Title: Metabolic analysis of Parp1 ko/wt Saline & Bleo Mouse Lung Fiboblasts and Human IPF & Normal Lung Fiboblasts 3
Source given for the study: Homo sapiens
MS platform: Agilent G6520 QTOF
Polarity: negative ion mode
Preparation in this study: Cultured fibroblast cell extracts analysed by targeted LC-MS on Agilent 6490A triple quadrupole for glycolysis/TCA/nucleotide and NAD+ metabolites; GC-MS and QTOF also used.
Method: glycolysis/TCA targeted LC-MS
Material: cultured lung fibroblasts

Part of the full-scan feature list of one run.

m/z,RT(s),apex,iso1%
314.907,1209,1.0e3,-
171.104,1209,7.6e2,-
235.179,1209,5.6e2,-
208.071,1209,5.4e2,-
152.933,1210,7.2e2,-
156.943,1211,8.7e2,-
433.291,1211,6.0e2,-
292.891,1212,9.8e2,-
176.982,1212,8.3e2,-
244.955,1212,5.7e2,-
192.021,1213,7.9e2,-
256.236,1214,1.1e3,-
195.904,1214,7.7e2,-
186.972,1214,5.1e2,-
444.233,1214,4.7e2,-
249.032,1215,1.2e3,-
257.817,1215,6.0e2,-
417.091,1215,4.9e2,-
274.880,1215,4.7e2,-
366.885,1215,4.7e2,-
233.923,1216,1.3e3,-
193.053,1216,9.1e2,-
241.214,1216,5.4e2,-
470.256,1216,5.2e2,-
364.887,1217,8.7e2,-
116.965,1217,8.2e2,-
214.917,1217,6.8e2,-
444.237,1217,5.6e2,-
661.372,1217,5.4e2,-
287.908,1218,9.0e2,-
338.892,1218,5.5e2,-
212.929,1218,5.3e2,-
223.018,1218,5.2e2,-
397.864,1218,4.7e2,-
311.910,1219,9.8e2,-
208.069,1219,8.2e2,-
156.947,1219,7.3e2,-
227.200,1219,6.3e2,-
440.867,1219,6.0e2,-
1063.029,1219,5.9e2,-
273.883,1219,5.3e2,-
313.904,1220,7.0e2,-
171.100,1220,6.5e2,-
287.912,1221,9.0e2,-
249.036,1221,8.3e2,-
129.091,1221,5.7e2,-
332.914,1223,9.6e2,-
260.916,1223,7.4e2,-
343.067,1224,4.9e2,-
289.910,1225,6.0e2,-
150.931,1225,5.5e2,-
174.987,1226,7.8e2,-
198.958,1226,5.5e2,-
209.064,1226,5.2e2,-
367.020,1226,5.0e2,-
440.872,1227,7.5e2,-
255.820,1227,6.9e2,-
257.820,1227,6.6e2,-
856.987,1228,4.8e2,-
261.057,1229,1.1e3,-
259.919,1229,8.9e2,-
489.279,1229,7.2e2,-
195.908,1229,4.9e2,-
116.967,1230,1.0e3,-
387.023,1230,9.3e2,-
728.995,1230,9.1e2,-
474.836,1230,8.9e2,-
427.018,1230,7.9e2,-
693.969,1230,7.8e2,-
469.019,1230,6.8e2,-
889.015,1230,6.1e2,-
259.023,1230,6.0e2,-
121.034,1230,5.3e2,-
335.901,1231,8.8e2,-
281.244,1231,6.5e2,-
259.019,1231,6.1e2,-
214.913,1231,5.8e2,-
195.029,1231,4.9e2,-
287.909,1232,8.4e2,-
284.268,1232,8.1e2,-
275.014,1232,7.6e2,-
503.275,1232,7.5e2,-
241.216,1233,5.9e2,-
223.022,1233,5.4e2,-
116.927,1234,5.8e2,-
171.134,1235,5.8e2,-
435.078,1235,5.4e2,-
192.067,1235,5.4e2,-
339.150,1235,4.8e2,-
322.929,1236,9.2e2,-
340.991,1236,8.2e2,-
196.903,1236,8.1e2,-
398.951,1236,7.9e2,-
850.127,1236,7.5e2,-
331.919,1236,5.4e2,-
398.955,1237,8.3e2,-
166.973,1237,8.2e2,-
380.902,1237,6.0e2,-
450.947,1237,5.1e2,-
195.905,1238,8.9e2,-
152.935,1238,7.6e2,-
176.895,1238,6.8e2,-
292.891,1239,1.1e3,-
256.235,1240,1.1e3,-
458.921,1240,5.0e2,-
171.139,1241,5.7e2,-
284.264,1242,9.1e2,-
78.959,1242,7.9e2,-
398.860,1242,5.3e2,-
1034.991,1242,5.0e2,-
340.939,1243,6.6e2,-
424.556,1243,6.3e2,-
414.872,1243,4.8e2,-
850.097,1244,9.4e2,58
171.137,1244,5.9e2,-
186.975,1244,5.1e2,-
130.086,1244,4.9e2,-
249.034,1244,8.6e2,-
171.102,1244,5.4e2,-
652.040,1245,7.4e2,-
994.029,1245,4.7e2,-
395.547,1246,7.4e2,-
275.018,1246,6.0e2,-
244.951,1246,6.0e2,-
511.514,1247,1.0e3,49
336.028,1247,9.6e2,-
366.938,1247,8.6e2,-
434.038,1247,7.5e2,79
463.995,1247,7.1e2,-
415.042,1247,6.8e2,-
380.544,1248,1.1e3,-
673.061,1248,8.1e2,-
226.943,1248,7.2e2,-
846.067,1248,6.0e2,-
223.019,1248,4.7e2,-
472.523,1249,1.3e3,43
728.147,1249,1.0e3,39
760.075,1249,9.4e2,-
910.041,1249,6.7e2,41
490.533,1249,6.5e2,-
799.093,1249,6.0e2,-
433.294,1249,4.9e2,-
156.942,1250,8.6e2,-
475.840,1250,6.4e2,-
378.526,1250,5.5e2,-
252.919,1250,5.0e2,-
259.924,1251,6.2e2,-
275.012,1251,5.7e2,-
928.057,1251,5.6e2,-
336.024,1251,4.7e2,-
959.990,1252,1.3e3,-
534.806,1252,9.9e2,-
958.237,1252,6.6e2,-
116.966,1252,6.1e2,-
129.090,1252,6.0e2,-
728.998,1252,5.0e2,-
177.039,1253,5.4e2,-
155.946,1254,1.2e3,-
398.538,1254,1.0e3,-
366.933,1254,8.6e2,-
476.840,1254,6.6e2,-
758.055,1254,5.7e2,-
380.540,1255,1.3e3,-
746.088,1255,1.2e3,-
234.919,1255,1.1e3,-
166.975,1255,4.9e2,-
389.045,1256,5.6e2,-
331.913,1256,5.4e2,-
518.846,1256,5.3e2,-
275.019,1256,5.3e2,-
959.978,1257,1.0e3,-
372.035,1257,8.5e2,-
378.989,1258,1.2e3,-
397.863,1258,6.5e2,-
395.866,1258,6.0e2,-
322.933,1258,5.0e2,-
227.198,1258,5.0e2,-
274.879,1258,4.9e2,-
456.830,1259,6.0e2,-
249.036,1260,9.6e2,-
383.051,1260,7.4e2,-
380.903,1260,5.2e2,-
176.980,1261,7.5e2,-
352.853,1262,5.6e2,-
259.021,1262,5.0e2,-
372.972,1263,9.1e2,-
116.967,1263,8.4e2,-
909.053,1263,5.6e2,-
856.980,1264,9.5e2,-
939.997,1264,6.7e2,-
177.039,1264,6.4e2,-
260.916,1264,6.1e2,-
788.074,1264,5.0e2,-
311.907,1265,8.7e2,-
882.024,1266,9.4e2,-
223.019,1266,8.9e2,-
1063.022,1266,8.9e2,-
1080.008,1266,7.1e2,-
1177.234,1266,7.0e2,-
1046.006,1266,6.7e2,-
193.051,1266,5.7e2,-
313.904,1266,5.6e2,-
796.021,1266,5.6e2,-
196.903,1267,8.9e2,-
294.990,1267,8.2e2,-
281.245,1267,6.3e2,-
241.217,1267,6.2e2,-
728.992,1267,6.2e2,-
433.293,1267,5.6e2,-
227.199,1268,6.1e2,-
489.274,1268,5.5e2,-
186.973,1268,5.2e2,-
767.095,1269,9.4e2,-
440.870,1269,7.2e2,-
214.913,1269,4.8e2,-
209.933,1270,1.1e3,-
121.030,1270,7.2e2,-
275.016,1270,4.9e2,-
372.539,1271,8.8e2,-
335.904,1271,8.2e2,-
329.917,1271,5.4e2,-
263.052,1271,5.2e2,-
116.928,1271,5.1e2,-
274.884,1271,4.7e2,-
292.887,1273,1.1e3,-
115.077,1273,6.9e2,-
176.983,1274,7.1e2,-
171.102,1274,6.2e2,-
152.937,1274,6.0e2,-
174.058,1274,5.4e2,-
397.859,1274,5.2e2,-
352.859,1275,5.8e2,-
198.954,1275,4.7e2,-
366.888,1276,5.2e2,-
134.896,1277,6.2e2,-
489.280,1277,6.1e2,-
119.136,1279,1.1e3,-
299.000,1279,6.4e2,-
212.931,1279,4.7e2,-
173.077,1280,5.1e2,-
255.821,1281,5.4e2,-
259.013,1281,4.9e2,-
338.892,1284,7.1e2,-
176.986,1284,6.2e2,-
289.907,1284,4.8e2,-
1046.011,1285,1.1e3,-
989.009,1285,9.5e2,-
1005.969,1285,9.1e2,-
427.017,1285,9.0e2,-
1008.000,1285,8.7e2,-
551.026,1285,8.4e2,-
171.136,1285,8.1e2,-
709.940,1285,7.7e2,-
223.019,1285,7.6e2,-
887.984,1285,6.5e2,-
1034.984,1285,5.2e2,-
311.911,1286,9.9e2,-
380.904,1286,7.3e2,-
214.912,1286,5.0e2,-
487.284,1287,1.1e3,-
440.868,1288,8.2e2,-
116.965,1288,7.4e2,-
311.908,1289,8.3e2,-
310.900,1289,8.2e2,-
470.255,1289,6.6e2,-
301.008,1289,5.0e2,-
335.900,1290,1.3e3,-
329.920,1290,9.5e2,-
193.052,1290,6.2e2,-
257.816,1290,5.8e2,-
156.945,1291,8.4e2,-
281.248,1291,8.2e2,-
214.916,1291,5.3e2,-
909.055,1292,5.1e2,-
260.918,1293,9.7e2,-
294.993,1293,5.4e2,-
338.987,1295,1.0e3,-
193.056,1295,7.2e2,-
370.868,1295,5.8e2,-
129.092,1295,5.5e2,-
276.933,1296,1.1e3,-
285.100,1296,7.9e2,-
398.865,1297,4.8e2,-
456.832,1298,6.1e2,-
274.879,1298,5.9e2,-
439.869,1299,6.7e2,-
186.974,1299,6.2e2,-
152.935,1299,6.0e2,-
1005.961,1300,8.4e2,-
284.266,1300,7.6e2,-
198.953,1300,5.6e2,-
299.003,1300,5.0e2,-
310.906,1300,5.0e2,-
176.044,1301,9.1e2,-
158.926,1301,6.6e2,-
565.947,1301,6.3e2,-
395.867,1301,6.0e2,-
352.857,1301,5.8e2,-
378.991,1302,7.7e2,-
587.972,1302,7.7e2,-
350.856,1302,5.7e2,-
806.227,1303,8.0e2,-
397.861,1303,6.9e2,-
195.905,1303,6.8e2,-
547.943,1303,5.6e2,-
638.031,1303,5.4e2,-
121.033,1303,5.3e2,-
448.001,1304,8.8e2,-
543.938,1304,4.9e2,-
130.087,1305,5.2e2,-
534.805,1306,8.0e2,-
362.051,1306,4.8e2,-
439.876,1307,5.7e2,-
285.101,1308,8.8e2,-
518.846,1308,5.8e2,-
372.965,1309,9.6e2,-
195.908,1310,4.9e2,-
276.930,1311,1.1e3,-
338.990,1311,9.3e2,-
414.876,1311,6.4e2,-
116.928,1311,5.9e2,-
255.822,1311,5.3e2,-
257.818,1311,5.1e2,-
350.861,1312,5.7e2,-
489.285,1312,5.6e2,-
287.911,1313,8.4e2,-
338.895,1313,7.9e2,-
212.929,1313,5.2e2,-
230.917,1314,6.6e2,-
150.934,1314,5.4e2,-
475.842,1315,5.7e2,-
256.234,1316,1.0e3,-
984.011,1316,1.0e3,-
806.238,1316,7.5e2,-
119.136,1317,9.9e2,-
115.076,1317,8.9e2,-
196.903,1318,5.9e2,-
281.246,1319,5.3e2,-
364.887,1320,1.0e3,-
116.967,1321,7.4e2,-
338.991,1322,7.6e2,-
318.887,1322,5.7e2,-
208.074,1322,5.2e2,-
209.934,1323,1.2e3,-
214.914,1323,6.8e2,-
882.014,1324,5.2e2,-
487.283,1325,8.2e2,-
176.979,1325,7.4e2,-
285.097,1327,8.4e2,-
257.815,1327,7.9e2,-
176.985,1328,6.8e2,-
982.455,1328,5.1e2,-
380.906,1329,8.0e2,-
259.920,1330,1.3e3,-
957.244,1331,5.0e2,-
442.866,1331,4.7e2,-
121.031,1332,7.6e2,-
230.915,1332,4.9e2,-
249.035,1333,8.8e2,-
171.136,1333,7.0e2,-
263.051,1333,4.9e2,-
311.909,1334,1.2e3,-
289.907,1334,5.5e2,-
255.819,1335,6.1e2,-
489.275,1335,5.4e2,-
290.897,1335,4.9e2,-
177.039,1336,7.6e2,-
115.075,1336,7.1e2,-
534.811,1336,5.8e2,-
984.003,1337,1.1e3,-
958.241,1337,7.1e2,-
338.891,1337,6.0e2,-
196.902,1338,5.4e2,-
337.897,1340,1.3e3,-
285.097,1340,1.0e3,-
273.882,1340,5.5e2,-
414.876,1340,5.5e2,-
372.969,1341,9.0e2,-
152.935,1341,7.4e2,-
211.930,1341,7.0e2,-
257.815,1341,6.0e2,-
173.077,1341,5.5e2,-
214.913,1342,7.8e2,-
116.928,1342,5.5e2,-
274.879,1343,6.1e2,-
398.862,1343,4.8e2,-
249.039,1344,9.7e2,-
116.965,1344,9.0e2,-
284.267,1344,7.5e2,-
350.854,1344,6.3e2,-
476.835,1344,5.0e2,-
443.021,1345,7.4e2,-
235.180,1345,5.2e2,-
709.936,1345,4.8e2,-
271.472,1346,5.8e2,-
603.956,1347,5.7e2,-
186.975,1348,5.7e2,-
271.467,1349,6.9e2,-
378.989,1349,6.7e2,-
184.985,1349,6.3e2,-
